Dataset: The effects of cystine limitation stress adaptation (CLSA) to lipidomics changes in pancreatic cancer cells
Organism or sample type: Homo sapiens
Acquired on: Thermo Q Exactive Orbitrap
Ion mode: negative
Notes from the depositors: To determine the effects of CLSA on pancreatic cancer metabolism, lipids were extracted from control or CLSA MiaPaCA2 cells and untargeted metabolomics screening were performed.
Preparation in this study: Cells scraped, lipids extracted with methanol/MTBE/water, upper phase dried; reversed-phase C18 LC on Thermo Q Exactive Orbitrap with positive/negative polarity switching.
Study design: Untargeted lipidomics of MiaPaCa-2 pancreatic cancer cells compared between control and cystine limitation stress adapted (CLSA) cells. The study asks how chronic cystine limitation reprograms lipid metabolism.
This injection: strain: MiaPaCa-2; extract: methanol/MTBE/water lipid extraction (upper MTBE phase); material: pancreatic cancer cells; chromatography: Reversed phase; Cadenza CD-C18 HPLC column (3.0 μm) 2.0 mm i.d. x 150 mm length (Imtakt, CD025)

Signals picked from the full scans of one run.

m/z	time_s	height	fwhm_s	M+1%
158.0831	156	9.3e4	92	-
341.1474	156	8.8e4	11	-
489.1978	156	8.2e4	20	-
365.1824	156	8.2e4	11	-
533.2235	156	8.0e4	15	-
304.1122	156	7.6e4	19	-
384.9359	156	7.2e4	43	-
213.0159	156	7.1e4	40	-
267.1965	156	6.8e4	19	-
186.0860	156	6.8e4	11	-
190.9292	158	1.6e5	24	-
157.1242	158	1.2e5	16	-
297.1533	158	1.1e5	23	-
431.2292	158	1.0e5	13	-
411.2869	158	1.0e5	11	-
533.2597	158	8.4e4	16	-
530.2705	158	8.0e4	8	-
215.1657	160	4.0e5	33	18
277.1447	160	2.6e5	16	14
387.2184	160	1.1e5	12	-
421.1719	160	1.1e5	24	-
531.2077	160	7.3e4	14	-
503.2137	160	7.2e4	9	-
535.2756	160	6.3e4	18	-
449.1667	160	6.3e4	18	-
407.1565	160	5.5e4	64	-
257.1761	163	1.5e5	18	-
306.1715	163	8.8e4	7	-
237.1500	163	8.1e4	12	-
415.1977	163	6.6e4	55	-
294.9535	163	5.3e4	16	-
312.9711	165	5.6e5	13	19
362.9708	165	3.6e5	13	-
229.1812	165	1.9e5	18	-
316.9652	165	1.7e5	13	-
264.9345	165	7.7e4	19	-
405.2139	165	5.6e4	27	-
371.1350	165	4.8e4	47	-
277.1577	168	3.3e5	19	-
171.1399	168	1.3e5	12	-
283.0801	168	1.2e5	19	-
283.2280	168	1.1e5	49	-
405.2290	168	1.1e5	17	-
191.9470	168	4.9e4	17	-
150.0569	168	4.8e4	15	-
247.1705	168	4.8e4	18	-
315.2545	170	2.0e5	24	23
281.2123	170	1.0e5	21	-
279.1548	170	9.4e4	21	-
394.9764	170	8.3e4	44	-
586.3161	170	6.9e4	12	-
257.9393	170	5.5e4	27	-
201.0412	170	5.2e4	19	-
269.2122	173	5.5e5	47	20
498.2629	173	5.3e5	19	30
341.2338	173	8.0e4	53	-
276.1606	173	7.7e4	9	-
207.9317	173	6.3e4	9	-
494.2249	173	5.8e4	35	-
216.0135	173	4.7e4	32	-
286.9441	175	1.1e5	12	-
291.1605	175	7.1e4	14	-
429.3128	175	6.5e4	9	-
378.9187	175	6.0e4	48	-
279.1635	175	5.9e4	11	-
186.1142	175	5.8e4	11	-
162.0206	175	5.5e4	24	-
311.1689	178	3.7e5	22	19
287.1865	178	1.3e5	24	-
288.9414	178	1.2e5	9	-
264.1606	178	1.2e5	14	-
255.1160	178	1.0e5	12	-
481.3540	178	6.8e4	19	-
422.1669	178	5.3e4	28	-
160.9769	178	5.2e4	29	-
444.9732	178	5.1e4	44	-
487.0207	178	5.1e4	56	-
305.1891	179	5.3e5	19	19
221.1551	179	4.0e5	14	-
315.2180	179	9.8e4	44	-
436.1825	179	8.6e4	37	-
433.2811	179	7.9e4	21	-
552.2726	179	7.5e4	19	-
309.1745	179	7.3e4	16	-
394.1359	179	6.4e4	24	-
464.1777	179	6.0e4	21	-
178.8439	179	5.7e4	16	-
299.2230	179	5.5e4	19	-
364.1252	179	5.3e4	36	-
357.1188	179	5.3e4	42	-
212.9798	179	5.2e4	38	-
146.9395	179	5.0e4	11	-
415.1610	179	5.0e4	44	-
445.1335	179	5.0e4	107	-
140.9815	179	4.9e4	22	-
595.2982	179	4.7e4	58	-
434.2377	182	7.6e4	11	-
393.2500	182	6.3e4	9	-
368.1850	182	6.2e4	14	-
421.2268	182	5.6e4	14	-
371.0965	182	5.5e4	71	-
455.0140	182	5.3e4	41	-
153.0566	182	5.1e4	86	-
349.0134	182	4.9e4	22	-
415.3182	184	1.2e5	13	-
334.1146	184	8.1e4	52	-
585.2933	184	5.9e4	14	-
235.1707	184	5.5e4	10	-
519.2083	184	4.7e4	22	-
416.3022	187	9.2e4	10	-
653.3038	187	8.3e4	22	-
496.2042	187	6.3e4	18	-
197.9639	187	5.5e4	52	-
453.1985	187	5.5e4	29	-
320.0990	187	4.8e4	34	-
363.2393	189	1.1e5	12	-
417.2863	189	7.9e4	16	-
255.0264	189	6.8e4	27	-
141.0567	189	5.7e4	21	-
391.0016	189	5.4e4	43	-
469.0301	189	5.3e4	56	-
612.3336	192	2.7e5	23	57
249.1498	192	2.5e5	15	21
517.2301	192	7.9e4	50	-
410.2375	192	7.7e4	15	-
172.0988	192	6.8e4	44	-
322.1147	192	6.3e4	15	-
526.2143	192	5.9e4	29	-
517.1912	192	5.9e4	25	-
285.2436	192	5.5e4	29	-
512.2996	194	4.3e5	15	32
277.1447	194	1.4e5	15	-
442.3179	194	1.3e5	13	-
898.9775	194	1.1e5	12	-
420.2161	194	9.3e4	15	-
274.1014	194	9.2e4	36	-
487.2209	194	7.3e4	18	-
260.9161	194	6.3e4	29	-
429.1768	194	6.1e4	42	-
481.2574	194	6.1e4	13	-
376.1701	194	5.6e4	22	-
541.2653	198	1.5e5	13	-
489.2693	198	7.9e4	17	-
331.1034	198	7.8e4	53	-
503.2499	198	7.2e4	22	-
168.9901	198	6.0e4	18	-
784.9990	200	5.2e5	18	19
325.1846	200	4.4e5	30	21
592.2673	200	2.0e5	20	40
163.0522	200	1.0e5	54	-
386.2375	200	9.9e4	10	-
363.1945	200	9.0e4	10	-
258.0384	200	8.9e4	118	-
303.1735	200	8.3e4	24	-
405.1404	200	7.7e4	22	-
419.0332	200	7.3e4	23	-
437.0239	200	6.9e4	36	-
381.1774	200	6.3e4	23	-
538.3149	202	5.3e5	27	23
801.9886	202	2.2e5	18	-
159.9764	202	1.7e5	22	-
482.2082	202	1.5e5	22	-
192.9294	202	1.3e5	27	-
496.3049	202	1.2e5	19	-
295.2281	202	9.8e4	19	-
484.2046	202	8.7e4	19	-
381.3127	204	2.9e5	14	-
178.9582	204	2.8e5	436	-
257.1761	204	1.9e5	19	-
451.1826	204	1.0e5	27	-
189.9218	204	8.7e4	22	-
145.0546	204	5.0e4	27	-
531.2445	204	4.8e4	25	-
636.2553	207	1.1e5	21	-
565.2519	207	1.0e5	14	-
449.1670	207	1.0e5	19	-
535.2394	207	9.9e4	57	-
375.2031	207	9.6e4	12	-
275.0772	207	8.6e4	9	-
323.1350	207	5.0e4	38	-
564.3323	209	3.4e5	26	32
614.3492	209	2.4e5	23	42
409.2366	209	1.2e5	17	-
507.2085	209	7.8e4	24	-
501.1967	209	4.8e4	19	-
293.1794	211	5.7e5	14	9
421.2235	211	2.9e5	19	-
464.2784	211	1.2e5	9	-
461.2393	211	1.2e5	19	-
585.2567	211	1.1e5	17	-
319.1039	211	1.0e5	41	-
445.1720	211	9.4e4	27	-
401.1444	211	9.1e4	21	-
159.0307	211	8.4e4	12	-
563.2735	211	8.2e4	27	-
329.2338	211	7.4e4	14	-
568.2671	214	3.8e5	23	30
431.3286	214	3.0e5	14	-
311.1843	214	1.6e5	14	-
376.1700	214	9.4e4	11	-
